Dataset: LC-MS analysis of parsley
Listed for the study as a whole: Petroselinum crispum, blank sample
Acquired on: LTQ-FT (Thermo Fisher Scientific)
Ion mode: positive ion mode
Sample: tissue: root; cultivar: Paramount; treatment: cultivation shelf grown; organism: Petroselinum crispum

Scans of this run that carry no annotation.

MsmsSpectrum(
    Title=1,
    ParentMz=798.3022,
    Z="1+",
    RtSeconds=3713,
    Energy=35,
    mz_values=np.array([491.334,576.330,577.369,594.304,595.361,651.376,652.353,669.298,670.347,705.342,723.305,724.358,780.390,781.459]),
    intensity_values=np.array([1,10,4,6,1,100,28,51,11,2,10,3,7,2])
)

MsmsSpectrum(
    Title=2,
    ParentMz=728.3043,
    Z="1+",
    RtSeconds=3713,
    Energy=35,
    mz_values=np.array([225.875,238.097,256.013,273.248,274.084,340.291,352.106,400.267,401.386,418.294,419.292,437.208,551.212,581.476,582.445,598.406,626.030,635.390,644.355,655.297,656.420,668.536,674.364,682.276,691.939,692.546,709.684,710.327]),
    intensity_values=np.array([2,11,5,4,26,1,2,2,5,4,15,3,1,3,2,4,2,2,26,2,2,2,12,2,5,13,13,100])
)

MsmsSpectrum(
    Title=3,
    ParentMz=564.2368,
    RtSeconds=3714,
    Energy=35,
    mz_values=np.array([243.070,256.189,257.204,288.168,289.222,291.193,332.293,339.183,342.374,343.170,367.230,368.188,385.289,386.232,387.335,399.321,417.290,418.289,434.454,435.258,461.411,471.223,489.204,518.372,519.396,528.360,546.255,547.387]),
    intensity_values=np.array([1,3,3,9,7,2,2,2,1,2,3,2,9,5,2,4,100,1,8,22,2,2,18,1,2,2,73,17])
)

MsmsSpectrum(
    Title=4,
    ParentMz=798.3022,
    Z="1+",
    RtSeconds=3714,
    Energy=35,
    mz_values=np.array([576.334,577.309,578.324,594.333,595.254,596.332,651.416,652.369,653.343,669.463,670.353,671.417,706.321,723.572,724.317,725.408,781.390,782.405]),
    intensity_values=np.array([3,10,5,1,4,2,18,100,43,13,48,17,2,2,9,4,8,5])
)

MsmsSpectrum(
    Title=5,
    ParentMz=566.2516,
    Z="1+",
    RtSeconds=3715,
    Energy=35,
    mz_values=np.array([161.978,178.990,214.994,233.122,241.200,273.169,274.167,275.194,308.202,316.225,317.219,401.296,402.285,404.222,405.342,419.277,420.329,437.141,473.328,474.399,491.283,492.290,502.335,504.456,520.392,530.365,548.333,549.348]),
    intensity_values=np.array([3,10,3,6,4,8,10,10,3,9,3,23,7,18,3,87,20,15,13,4,9,3,3,3,3,3,100,25])
)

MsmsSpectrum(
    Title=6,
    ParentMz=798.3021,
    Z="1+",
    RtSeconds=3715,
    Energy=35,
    mz_values=np.array([567.324,576.505,577.340,578.320,594.514,595.386,596.312,651.500,652.398,653.403,669.369,670.384,671.357,706.309,724.310,725.425,781.420,782.392]),
    intensity_values=np.array([1,3,9,5,2,4,2,27,100,49,12,50,18,2,12,6,8,5])
)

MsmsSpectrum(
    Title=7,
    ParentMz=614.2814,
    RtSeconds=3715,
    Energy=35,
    mz_values=np.array([257.175,266.761,404.372,417.717,435.313,449.328,453.414,466.701,467.403,485.480,521.062,539.330,545.543,550.055,551.352,554.632,556.361,563.336,564.397,567.819,578.387,580.680,581.584,582.384,586.383,591.446,595.718,596.433]),
    intensity_values=np.array([4,3,4,3,10,3,3,4,19,9,3,4,4,6,4,3,3,5,27,4,11,3,8,19,4,7,30,100])
)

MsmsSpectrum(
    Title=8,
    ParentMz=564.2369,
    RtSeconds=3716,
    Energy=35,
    mz_values=np.array([193.142,234.077,256.235,257.245,288.172,289.222,309.211,314.223,315.386,323.130,339.284,340.259,367.300,384.287,385.302,386.295,399.287,417.249,434.362,435.361,461.253,489.291,518.477,519.347,528.627,546.276,547.324,555.044]),
    intensity_values=np.array([2,2,3,5,7,5,2,5,2,2,2,2,4,2,14,5,2,100,8,30,2,22,2,4,2,86,20,2])
)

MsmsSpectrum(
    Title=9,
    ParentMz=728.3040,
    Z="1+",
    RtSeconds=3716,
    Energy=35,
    mz_values=np.array([238.181,255.971,274.056,275.314,304.086,352.153,401.486,419.312,437.246,513.455,551.233,580.303,581.143,597.688,598.615,599.496,638.290,644.398,645.326,653.471,656.525,662.259,665.299,674.445,683.821,692.271,705.991,710.307]),
    intensity_values=np.array([6,6,18,4,2,6,3,8,10,2,2,3,4,4,3,2,3,23,2,2,2,2,2,10,2,20,2,100])
)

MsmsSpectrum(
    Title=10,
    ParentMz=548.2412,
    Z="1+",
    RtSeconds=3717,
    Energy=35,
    mz_values=np.array([167.010,181.092,187.105,215.102,241.270,256.094,272.957,275.228,290.147,298.131,316.184,318.307,370.233,389.284,401.252,402.354,404.272,419.216,445.279,455.383,473.241,491.474,502.238,503.356,504.453,520.275,529.635,530.468]),
    intensity_values=np.array([5,32,8,73,16,33,6,11,13,9,10,5,6,9,58,6,55,25,16,14,100,6,18,9,15,10,17,49])
)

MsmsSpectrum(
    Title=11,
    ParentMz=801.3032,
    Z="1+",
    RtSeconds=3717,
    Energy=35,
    mz_values=np.array([577.409,578.337,579.299,596.289,597.301,651.559,652.565,653.403,654.334,669.326,670.500,671.344,672.417,707.320,724.736,725.372,726.412,782.402,783.369]),
    intensity_values=np.array([3,10,5,5,1,10,19,100,35,3,11,49,13,2,2,10,3,9,3])
)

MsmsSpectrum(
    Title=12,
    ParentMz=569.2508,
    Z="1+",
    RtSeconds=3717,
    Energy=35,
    mz_values=np.array([179.047,181.093,242.125,273.181,274.175,275.190,276.255,277.214,317.250,318.272,319.263,402.243,403.212,404.358,405.359,406.338,407.312,420.306,421.265,422.298,439.022,440.161,475.436,476.363,507.398,523.418,550.237,551.304]),
    intensity_values=np.array([4,5,3,4,7,10,9,4,6,7,4,4,14,18,4,9,11,8,21,22,6,4,8,10,3,5,49,100])
)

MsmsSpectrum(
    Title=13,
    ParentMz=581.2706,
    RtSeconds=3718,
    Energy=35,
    mz_values=np.array([280.226,426.456,433.258,434.307,451.351,452.331,506.371,507.112,515.810,536.517,546.270,563.333,564.365]),
    intensity_values=np.array([1,1,2,1,2,1,1,2,1,2,1,100,11])
)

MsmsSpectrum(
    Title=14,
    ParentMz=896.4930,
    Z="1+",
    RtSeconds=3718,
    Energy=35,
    mz_values=np.array([360.026,472.972,485.160,498.080,510.193,532.319,586.465,603.569,616.076,671.967,689.865,712.178,718.338,734.507,739.651,751.324,754.478,767.546,769.315,803.575,848.755,851.104,852.372,859.675,863.454,878.096,878.730,886.473]),
    intensity_values=np.array([22,23,35,20,42,13,47,43,36,36,30,11,54,26,24,11,22,14,33,10,23,40,53,15,54,100,22,9])
)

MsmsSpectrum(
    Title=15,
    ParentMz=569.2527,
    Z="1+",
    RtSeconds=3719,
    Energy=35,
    mz_values=np.array([179.152,181.076,216.982,274.171,275.198,276.226,277.194,278.190,317.247,318.202,319.185,402.350,403.322,404.285,405.270,406.299,407.254,420.300,421.305,422.371,439.129,475.285,476.304,494.268,504.417,523.181,550.259,551.300]),
    intensity_values=np.array([9,7,5,11,15,7,7,5,5,9,8,5,26,16,7,19,11,12,37,20,8,15,12,4,4,4,92,100])
)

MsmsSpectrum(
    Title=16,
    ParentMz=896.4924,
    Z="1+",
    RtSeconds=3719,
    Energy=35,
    mz_values=np.array([310.361,327.654,364.177,391.445,399.270,400.320,456.912,540.562,638.271,642.184,679.159,702.468,715.160,720.578,731.621,749.212,757.922,758.688,759.905,775.647,810.581,831.379,837.887,841.720,859.537,861.200,877.866,878.881]),
    intensity_values=np.array([18,15,30,19,27,24,19,18,23,30,41,30,15,20,16,34,16,31,31,19,22,17,23,17,38,17,100,72])
)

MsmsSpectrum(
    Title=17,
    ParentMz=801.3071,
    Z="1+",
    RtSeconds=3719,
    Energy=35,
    mz_values=np.array([576.377,577.441,578.316,579.340,596.282,651.562,652.553,653.433,654.424,669.318,670.454,671.359,672.430,707.322,725.266,726.402,782.375,783.480]),
    intensity_values=np.array([1,3,9,4,4,8,16,100,21,2,9,45,10,2,10,3,8,2])
)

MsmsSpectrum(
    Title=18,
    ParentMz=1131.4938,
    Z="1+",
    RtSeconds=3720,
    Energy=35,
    mz_values=np.array([353.176,630.525,770.543,816.523,933.849,983.289,1040.359,1071.578,1113.366]),
    intensity_values=np.array([17,71,20,35,17,64,59,100,78])
)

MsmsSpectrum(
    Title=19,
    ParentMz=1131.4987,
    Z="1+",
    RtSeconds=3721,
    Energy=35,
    mz_values=np.array([702.922,770.440,781.745,936.967,983.648,1094.385]),
    intensity_values=np.array([71,41,100,35,32,72])
)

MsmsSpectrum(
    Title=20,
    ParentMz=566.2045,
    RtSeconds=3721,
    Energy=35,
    mz_values=np.array([162.034,179.079,215.142,228.200,233.103,241.216,273.174,274.110,275.149,292.229,294.323,302.236,308.252,316.238,318.305,370.250,386.409,401.292,402.355,404.274,419.325,437.320,473.352,491.331,504.290,520.366,530.378,548.271]),
    intensity_values=np.array([4,8,3,2,7,5,11,7,11,2,2,2,2,12,2,2,2,28,3,23,30,4,18,4,3,3,3,100])
)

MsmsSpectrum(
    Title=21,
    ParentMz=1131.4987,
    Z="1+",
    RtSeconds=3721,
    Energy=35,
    mz_values=np.array([512.585,566.463,750.075,820.768,825.899,830.867,901.075,966.307,993.494,1012.084,1066.745,1090.081,1114.758]),
    intensity_values=np.array([35,100,59,35,31,16,24,18,88,21,10,82,42])
)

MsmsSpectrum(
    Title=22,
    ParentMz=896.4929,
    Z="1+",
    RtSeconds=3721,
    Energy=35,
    mz_values=np.array([270.810,313.156,474.983,477.283,486.444,493.245,604.843,638.176,696.171,716.770,733.503,746.600,750.542,751.206,763.189,764.761,765.616,767.330,769.594,787.337,804.857,810.527,847.754,851.535,865.424,867.403,878.790,879.735]),
    intensity_values=np.array([16,19,24,16,28,27,16,37,100,76,19,32,20,28,37,36,23,23,17,16,26,29,26,40,58,19,58,42])
)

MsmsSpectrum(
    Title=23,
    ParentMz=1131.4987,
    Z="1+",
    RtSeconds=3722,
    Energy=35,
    mz_values=np.array([474.344,491.253,549.366,566.322,567.149,751.398,825.571,857.659,960.587,986.529,1003.465,1004.860,1097.589,1100.446,1114.094,1114.948]),
    intensity_values=np.array([64,16,100,61,78,11,47,53,35,50,52,11,20,38,43,55])
)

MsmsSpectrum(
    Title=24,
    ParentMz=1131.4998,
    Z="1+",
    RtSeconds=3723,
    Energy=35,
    mz_values=np.array([350.179,390.313,400.703,401.764,404.275,448.798,479.514,515.139,548.268,549.247,566.248,781.719,922.917,984.758,985.671,1003.270,1025.016,1067.461,1114.651,1115.496]),
    intensity_values=np.array([3,2,7,4,14,3,2,5,24,6,100,7,2,4,5,10,4,19,9,5])
)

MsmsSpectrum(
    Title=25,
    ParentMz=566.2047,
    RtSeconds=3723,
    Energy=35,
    mz_values=np.array([162.061,179.024,199.011,214.977,232.990,241.189,273.053,274.161,275.160,294.270,316.199,318.154,358.353,373.423,386.335,401.250,402.334,404.204,419.276,437.270,445.340,473.345,491.098,502.397,504.431,520.293,530.459,548.373]),
    intensity_values=np.array([3,7,2,4,6,4,10,6,10,2,10,2,2,2,3,24,2,17,28,4,2,16,3,4,5,4,4,100])
)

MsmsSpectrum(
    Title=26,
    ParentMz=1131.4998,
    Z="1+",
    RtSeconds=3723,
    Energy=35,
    mz_values=np.array([399.417,401.290,414.432,448.080,457.270,548.574,549.433,566.356,567.302,678.696,714.205,741.565,746.471,771.384,782.179,787.498,840.598,921.265,946.751,967.482,987.668,1002.815,1003.512,1072.555,1088.268,1107.869,1114.450,1115.406]),
    intensity_values=np.array([7,4,5,4,3,17,12,100,92,5,5,2,9,12,8,2,7,2,5,8,5,6,31,22,6,7,3,11])
)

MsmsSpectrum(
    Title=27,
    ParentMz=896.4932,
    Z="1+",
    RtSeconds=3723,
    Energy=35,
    mz_values=np.array([361.445,389.357,524.370,537.771,539.656,559.424,590.296,660.543,674.288,695.558,725.365,734.662,743.716,750.679,822.634,861.488,865.734,868.396,879.219,880.552,883.465]),
    intensity_values=np.array([13,5,8,5,8,17,14,36,16,12,21,8,8,14,26,45,9,30,100,49,32])
)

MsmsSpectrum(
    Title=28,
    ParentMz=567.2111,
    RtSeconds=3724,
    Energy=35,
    mz_values=np.array([162.064,179.036,215.028,233.108,241.238,273.178,274.139,275.155,276.239,316.202,317.160,386.285,401.300,402.349,404.265,405.224,419.264,420.368,437.056,473.265,474.393,491.293,502.364,504.449,520.266,530.390,548.286,549.358]),
    intensity_values=np.array([4,10,5,6,4,12,9,10,3,13,3,4,26,7,21,6,29,7,5,18,5,4,3,3,3,3,100,30])
)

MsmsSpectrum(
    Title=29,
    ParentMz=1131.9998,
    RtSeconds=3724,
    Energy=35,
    mz_values=np.array([566.322,848.045,1072.356]),
    intensity_values=np.array([78,100,28])
)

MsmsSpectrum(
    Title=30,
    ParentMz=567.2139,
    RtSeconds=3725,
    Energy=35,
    mz_values=np.array([162.004,179.089,215.102,233.091,241.184,273.141,274.137,275.196,276.176,308.149,316.230,317.202,401.246,402.276,404.242,405.329,419.259,420.346,437.013,473.263,474.404,491.312,502.304,504.498,520.398,530.303,548.336,549.419]),
    intensity_values=np.array([3,7,4,6,4,10,8,12,3,3,10,2,25,6,17,4,27,6,4,17,4,3,3,3,3,3,100,27])
)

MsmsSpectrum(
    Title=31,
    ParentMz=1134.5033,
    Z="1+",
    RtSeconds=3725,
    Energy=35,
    mz_values=np.array([419.433,548.325,549.301,566.039,567.087,568.161,574.368,641.735,786.317,898.465,954.565,972.782,1012.011,1070.805,1088.491,1097.389,1115.545,1116.813]),
    intensity_values=np.array([8,22,19,45,92,100,16,7,37,12,24,8,15,17,17,23,77,9])
)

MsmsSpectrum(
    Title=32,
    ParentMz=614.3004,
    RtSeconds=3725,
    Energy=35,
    mz_values=np.array([303.340,322.168,422.391,423.360,442.744,451.312,452.030,466.277,467.346,480.347,485.331,495.121,510.257,515.102,525.431,536.126,539.218,549.834,556.465,557.445,567.563,577.781,579.410,581.405,582.290,595.393,596.419,597.645]),
    intensity_values=np.array([12,12,14,26,13,10,13,28,100,22,33,12,9,8,49,21,27,22,18,14,34,33,29,11,33,20,80,22])
)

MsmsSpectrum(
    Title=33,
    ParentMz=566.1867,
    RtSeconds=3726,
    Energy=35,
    mz_values=np.array([162.037,179.060,215.078,228.198,233.166,241.200,273.230,274.155,275.261,292.153,294.305,316.260,318.271,358.266,370.224,386.342,401.304,402.240,404.236,419.274,437.082,473.305,491.230,502.275,504.427,520.313,530.335,548.307]),
    intensity_values=np.array([3,7,4,2,5,4,13,6,11,2,2,12,3,2,2,3,24,3,17,27,3,17,3,2,6,4,3,100])
)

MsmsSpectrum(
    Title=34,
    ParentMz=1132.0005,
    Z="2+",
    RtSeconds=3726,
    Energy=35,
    mz_values=np.array([566.401,914.739,1002.296]),
    intensity_values=np.array([100,54,23])
)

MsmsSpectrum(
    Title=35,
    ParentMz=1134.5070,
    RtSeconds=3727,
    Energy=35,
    mz_values=np.array([471.962,566.357,596.495,696.428,752.465,783.905,834.643,986.508,1005.660,1007.475]),
    intensity_values=np.array([54,59,49,59,83,60,100,36,42,40])
)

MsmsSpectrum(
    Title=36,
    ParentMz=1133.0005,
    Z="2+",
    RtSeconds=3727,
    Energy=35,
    mz_values=np.array([343.272,402.405,403.419,478.176,533.526,549.009,549.629,566.302,567.297,703.290,731.190,807.261,825.599,871.586,941.686,967.549,985.817,1003.144,1003.759,1038.911,1070.814,1114.234,1114.835]),
    intensity_values=np.array([5,4,3,5,2,11,10,80,100,9,5,3,3,3,3,5,4,8,33,12,6,6,7])
)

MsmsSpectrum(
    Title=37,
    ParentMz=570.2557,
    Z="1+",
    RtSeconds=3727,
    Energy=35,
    mz_values=np.array([181.121,234.974,274.087,275.274,276.276,277.146,295.098,319.312,320.235,390.402,404.339,405.244,406.074,407.284,408.341,421.318,422.334,423.401,476.262,477.349,495.333,506.467,508.450,524.497,534.455,550.519,551.352,552.315]),
    intensity_values=np.array([6,5,7,8,8,8,3,3,5,4,8,15,5,6,8,8,12,15,6,12,3,4,3,3,3,8,43,100])
)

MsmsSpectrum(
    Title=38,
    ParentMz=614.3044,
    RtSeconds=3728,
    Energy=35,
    mz_values=np.array([230.155,296.319,323.754,327.012,348.078,466.239,470.952,484.701,556.230,563.284,578.261,579.288,595.172,596.291]),
    intensity_values=np.array([40,29,34,22,53,27,60,36,58,38,63,42,21,100])
)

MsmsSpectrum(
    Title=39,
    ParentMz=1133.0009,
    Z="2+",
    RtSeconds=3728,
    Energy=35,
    mz_values=np.array([388.412,401.156,403.153,419.631,476.058,521.322,532.236,550.565,566.179,567.240,745.927,797.883,800.514,824.670,825.534,856.575,910.818,928.600,985.795,1002.556,1003.587,1060.910,1113.231,1114.363,1115.065,1236.877,1237.803,1543.701]),
    intensity_values=np.array([6,16,6,4,6,7,7,7,100,77,7,4,6,5,22,4,5,6,4,5,58,4,7,27,13,4,5,4])
)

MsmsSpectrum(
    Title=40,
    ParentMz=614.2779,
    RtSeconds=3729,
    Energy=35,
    mz_values=np.array([215.154,355.219,409.234,430.501,435.667,445.374,452.052,484.973,521.535,525.659,539.532,542.568,556.297,564.450,583.483,595.558,596.183]),
    intensity_values=np.array([40,45,29,30,43,32,15,15,15,16,14,14,21,19,25,41,100])
)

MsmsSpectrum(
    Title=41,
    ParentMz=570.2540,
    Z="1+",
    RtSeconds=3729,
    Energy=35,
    mz_values=np.array([164.064,181.054,217.119,235.141,274.113,275.131,276.191,277.090,278.176,318.328,320.292,403.258,404.349,405.313,406.476,407.290,408.321,420.367,421.413,422.329,423.349,475.484,476.401,477.395,508.455,524.436,551.399,552.403]),
    intensity_values=np.array([5,7,4,6,4,11,10,9,7,7,9,11,19,14,8,12,11,5,11,16,26,4,10,9,5,5,64,100])
)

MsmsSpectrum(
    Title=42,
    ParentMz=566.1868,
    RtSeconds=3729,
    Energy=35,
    mz_values=np.array([161.943,179.010,214.995,228.118,233.200,241.205,273.148,274.078,275.216,292.273,294.233,308.142,316.179,318.315,358.232,401.235,402.247,404.358,419.264,437.006,445.336,473.252,491.208,502.307,504.453,520.309,530.336,548.298]),
    intensity_values=np.array([3,6,3,3,6,4,9,5,9,2,2,2,11,3,2,24,2,20,25,4,2,16,4,2,4,3,4,100])
)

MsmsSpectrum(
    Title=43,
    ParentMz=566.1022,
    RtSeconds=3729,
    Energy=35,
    mz_values=np.array([161.942,179.087,215.165,233.057,241.305,273.145,274.129,275.245,291.900,294.172,308.075,316.250,318.299,358.303,370.314,386.293,401.268,402.259,404.349,419.322,437.200,473.314,491.349,502.348,504.439,520.341,530.390,548.311]),
    intensity_values=np.array([4,8,4,8,3,10,7,11,2,2,2,13,3,2,2,3,22,2,20,28,3,16,3,2,4,4,4,100])
)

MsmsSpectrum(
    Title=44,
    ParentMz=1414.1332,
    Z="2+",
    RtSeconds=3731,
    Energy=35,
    mz_values=np.array([1084.440,1341.289]),
    intensity_values=np.array([68,100])
)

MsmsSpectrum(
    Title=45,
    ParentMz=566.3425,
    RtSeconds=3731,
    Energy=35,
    mz_values=np.array([162.025,179.028,215.023,228.215,233.115,241.258,273.067,274.125,275.234,292.184,298.344,316.231,318.265,358.274,373.310,386.242,401.255,402.373,404.373,419.287,437.052,473.374,491.250,502.444,504.364,520.330,530.499,548.333]),
    intensity_values=np.array([3,8,3,2,6,5,10,8,9,2,2,13,3,2,2,2,25,2,19,27,3,18,5,2,5,3,5,100])
)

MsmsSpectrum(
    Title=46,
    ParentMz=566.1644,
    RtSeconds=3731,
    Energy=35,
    mz_values=np.array([161.928,179.067,215.048,228.180,233.049,241.192,273.138,274.073,275.249,292.191,298.230,308.004,316.253,370.183,373.394,386.341,401.282,402.395,404.222,419.235,437.076,473.279,491.365,502.447,504.429,520.309,530.410,548.304]),
    intensity_values=np.array([3,8,3,2,4,4,10,6,10,2,2,2,14,2,2,2,23,2,20,29,4,18,4,3,5,4,3,100])
)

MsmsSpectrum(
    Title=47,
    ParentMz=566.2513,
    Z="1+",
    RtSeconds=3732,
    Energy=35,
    mz_values=np.array([161.971,179.000,215.011,233.087,241.172,273.153,274.100,275.185,291.128,292.209,294.334,316.284,318.334,358.307,386.380,401.298,402.328,404.318,419.283,437.231,445.298,473.288,491.338,502.329,504.411,520.325,530.393,548.319]),
    intensity_values=np.array([3,9,5,7,5,12,7,11,2,2,2,13,2,2,3,23,2,19,28,5,2,17,3,2,5,4,5,100])
)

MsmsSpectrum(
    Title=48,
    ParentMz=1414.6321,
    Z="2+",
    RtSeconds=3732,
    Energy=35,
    mz_values=np.array([1335.205]),
    intensity_values=np.array([100])
)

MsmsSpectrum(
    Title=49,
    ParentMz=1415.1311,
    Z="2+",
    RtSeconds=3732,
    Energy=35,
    mz_values=np.array([1396.584]),
    intensity_values=np.array([100])
)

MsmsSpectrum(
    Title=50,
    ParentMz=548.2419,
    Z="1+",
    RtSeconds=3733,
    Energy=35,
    mz_values=np.array([275.296,280.166,318.329,359.165,370.310,386.388,387.362,401.275,402.294,404.304,405.298,416.359,419.293,420.322,445.391,446.377,473.315,474.386,491.384,492.389,502.395,503.317,504.324,505.455,520.352,521.296,530.316,531.375]),
    intensity_values=np.array([20,25,10,10,13,13,16,65,69,100,88,16,41,27,57,33,55,47,34,24,36,31,33,18,10,21,42,54])
)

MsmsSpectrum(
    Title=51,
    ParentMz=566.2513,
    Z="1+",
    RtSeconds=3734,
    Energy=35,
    mz_values=np.array([162.022,179.055,215.148,228.139,233.019,241.207,273.126,274.139,275.243,292.246,294.239,308.151,316.251,358.268,373.330,386.305,401.291,402.361,404.276,419.254,437.231,473.329,491.298,502.351,504.393,520.240,530.333,548.292]),
    intensity_values=np.array([3,8,4,2,6,4,9,6,10,2,2,2,12,2,2,3,29,2,21,28,3,18,4,2,5,5,4,100])
)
